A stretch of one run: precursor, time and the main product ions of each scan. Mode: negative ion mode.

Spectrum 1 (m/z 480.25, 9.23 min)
mass	I
124.92	31
126.92	100

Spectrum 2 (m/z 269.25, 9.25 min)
mass	I
269.25	100
269.59	5

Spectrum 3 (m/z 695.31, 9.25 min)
mass	I
126.91	20
170.84	8
270.25	7
312.07	9
695.31	100

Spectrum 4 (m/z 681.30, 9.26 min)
mass	I
126.90	100
255.23	7
681.29	24

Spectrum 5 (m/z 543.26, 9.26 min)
mass	I
116.93	38
126.91	100
467.23	67

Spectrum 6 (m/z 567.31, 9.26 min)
mass	I
126.91	100
126.92	70

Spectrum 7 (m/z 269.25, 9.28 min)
mass	I
197.05	2
269.25	100

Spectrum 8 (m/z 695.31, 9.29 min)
mass	I
126.90	35
255.24	17
695.32	100
695.48	14

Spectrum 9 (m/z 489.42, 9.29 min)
mass	I
126.90	100
171.14	21
205.16	24
428.39	23
429.40	59

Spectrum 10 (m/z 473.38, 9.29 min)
mass	I
145.03	14
473.39	100

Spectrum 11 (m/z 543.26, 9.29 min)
mass	I
126.91	100
190.00	38
214.83	36
467.23	81

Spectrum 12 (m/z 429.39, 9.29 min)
mass	I
201.12	58
269.25	73
285.24	89
315.26	70
365.17	100

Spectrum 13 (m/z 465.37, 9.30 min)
mass	I
126.90	2
381.37	3
389.25	57
405.28	5
406.27	4
407.26	100

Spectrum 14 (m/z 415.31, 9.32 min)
mass	I
335.32	100

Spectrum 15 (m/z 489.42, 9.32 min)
mass	I
126.91	65
427.38	37
428.38	40
429.40	100

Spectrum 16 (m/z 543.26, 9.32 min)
mass	I
116.93	38
126.90	100
498.30	40

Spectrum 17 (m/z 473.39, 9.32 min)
mass	I
205.16	19
473.39	100

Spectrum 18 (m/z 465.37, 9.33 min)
mass	I
152.97	3
389.26	49
405.29	8
406.29	2
407.27	100
408.27	7

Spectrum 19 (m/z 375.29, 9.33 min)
mass	I
281.25	100

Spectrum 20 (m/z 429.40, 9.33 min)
mass	I
152.94	45
171.10	36
171.14	45
269.25	100
285.24	41
315.25	52
385.34	33
392.37	33

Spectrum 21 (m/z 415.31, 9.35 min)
mass	I
255.23	100

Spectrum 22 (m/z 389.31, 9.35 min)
mass	I
329.29	100

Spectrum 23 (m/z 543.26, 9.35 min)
mass	I
126.90	100
140.94	3
467.24	3
541.25	2

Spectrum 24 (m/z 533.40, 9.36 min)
mass	I
126.91	25
256.24	4
269.21	3
306.21	4
473.39	100
474.39	34
475.39	10
533.35	11

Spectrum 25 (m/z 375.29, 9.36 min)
mass	I
281.25	100

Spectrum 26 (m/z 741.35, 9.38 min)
mass	I
126.91	39
205.16	100
269.25	60
313.16	40
653.30	86
654.30	44
741.35	44

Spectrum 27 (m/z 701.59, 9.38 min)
mass	I
126.90	6
264.98	2
269.25	4
312.29	4
492.37	2
641.57	100
642.58	41
643.58	15
701.56	2

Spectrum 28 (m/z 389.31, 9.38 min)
mass	I
329.29	100

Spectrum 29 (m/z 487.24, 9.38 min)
mass	I
126.91	100
325.26	38
386.31	36

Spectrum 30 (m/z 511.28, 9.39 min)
mass	I
126.91	100
184.10	92
255.23	100

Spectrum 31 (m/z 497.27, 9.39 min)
mass	I
126.90	86
126.92	79
138.94	49
184.06	49
363.18	100
364.19	60
433.26	58
434.26	49

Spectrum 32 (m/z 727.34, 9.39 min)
mass	I
126.90	100
150.05	36
255.23	65
301.20	42
313.16	58
653.30	99
673.29	36

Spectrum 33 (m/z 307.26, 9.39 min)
mass	I
307.26	100

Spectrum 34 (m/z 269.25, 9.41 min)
mass	I
251.24	2
269.25	100

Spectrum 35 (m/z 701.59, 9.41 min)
mass	I
269.25	4
312.29	6
641.57	100
642.58	46
643.57	14

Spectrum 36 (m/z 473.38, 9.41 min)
mass	I
387.27	19
473.38	100

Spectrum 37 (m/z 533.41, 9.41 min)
mass	I
126.90	11
138.94	2
192.07	3
385.42	2
387.28	2
473.33	3
473.39	100
474.31	3
474.39	38
475.38	8
533.35	7

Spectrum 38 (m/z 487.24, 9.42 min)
mass	I
126.90	100
371.30	36
407.26	40

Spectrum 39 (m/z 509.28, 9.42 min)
mass	I
112.05	51
126.91	47
138.94	100
140.94	58
270.26	58
433.26	49
470.39	97

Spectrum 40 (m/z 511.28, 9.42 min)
mass	I
126.91	100
142.10	41

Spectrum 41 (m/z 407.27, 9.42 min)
mass	I
126.90	11
389.26	100
390.25	27
391.25	14
407.27	74

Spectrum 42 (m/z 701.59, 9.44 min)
mass	I
126.91	3
255.23	2
269.25	3
641.57	100
642.58	60
643.58	14

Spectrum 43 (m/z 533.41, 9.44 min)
mass	I
126.90	17
192.07	7
210.07	3
219.09	5
473.38	100
474.32	2
474.39	46
475.38	8
533.35	4

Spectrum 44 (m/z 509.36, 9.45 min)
mass	I
126.90	100
269.25	53
486.37	44
509.26	52

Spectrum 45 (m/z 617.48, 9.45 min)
mass	I
116.93	14
121.03	14
126.90	19
140.94	31
284.27	16
363.19	86
364.19	18
531.37	72
532.37	38
601.45	100
602.43	15
602.46	26
617.48	34

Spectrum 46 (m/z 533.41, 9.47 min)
mass	I
126.91	17
192.07	4
457.35	2
473.39	100
474.39	40
475.38	5

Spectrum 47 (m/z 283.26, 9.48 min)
mass	I
282.25	39
283.26	100

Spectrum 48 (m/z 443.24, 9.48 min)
mass	I
126.91	100

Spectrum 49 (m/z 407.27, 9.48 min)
mass	I
126.90	8
389.25	100
390.26	25
391.26	10
407.27	26

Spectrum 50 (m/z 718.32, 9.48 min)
mass	I
126.91	29
255.24	14
312.29	100
313.29	19

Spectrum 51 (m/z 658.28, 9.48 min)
mass	I
126.90	100
284.26	18

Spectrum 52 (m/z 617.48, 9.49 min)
mass	I
126.90	100
179.07	17
269.08	19
305.73	18
363.18	93
364.18	24
531.37	89
532.37	28
601.45	95
602.45	48
603.45	19
603.46	21
617.48	30

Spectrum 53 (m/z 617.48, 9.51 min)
mass	I
126.91	99
140.94	29
363.18	100
364.19	50
474.86	22
531.37	96
532.37	33
533.38	19
601.45	87
602.43	20
602.46	16
617.48	57

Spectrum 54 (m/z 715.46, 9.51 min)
mass	I
126.90	100
313.19	17
670.61	18

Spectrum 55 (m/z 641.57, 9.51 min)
mass	I
161.10	35
641.57	100

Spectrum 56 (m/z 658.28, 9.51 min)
mass	I
126.91	100
404.22	50

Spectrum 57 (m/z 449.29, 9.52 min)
mass	I
255.23	17
363.19	100
364.19	22
433.26	66
434.27	11

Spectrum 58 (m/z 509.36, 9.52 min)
mass	I
509.25	100

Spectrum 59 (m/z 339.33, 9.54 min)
mass	I
281.25	9
339.33	100

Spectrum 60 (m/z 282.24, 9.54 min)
mass	I
237.22	15
282.25	100

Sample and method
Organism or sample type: Asparagopsis taxiformis
Mass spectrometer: Bruker timsTOF
Study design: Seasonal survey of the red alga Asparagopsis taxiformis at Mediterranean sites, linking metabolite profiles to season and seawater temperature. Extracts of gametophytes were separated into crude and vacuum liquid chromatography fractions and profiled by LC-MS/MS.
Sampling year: 2022
Time: Spring
Material: gametophyte thalli
Study: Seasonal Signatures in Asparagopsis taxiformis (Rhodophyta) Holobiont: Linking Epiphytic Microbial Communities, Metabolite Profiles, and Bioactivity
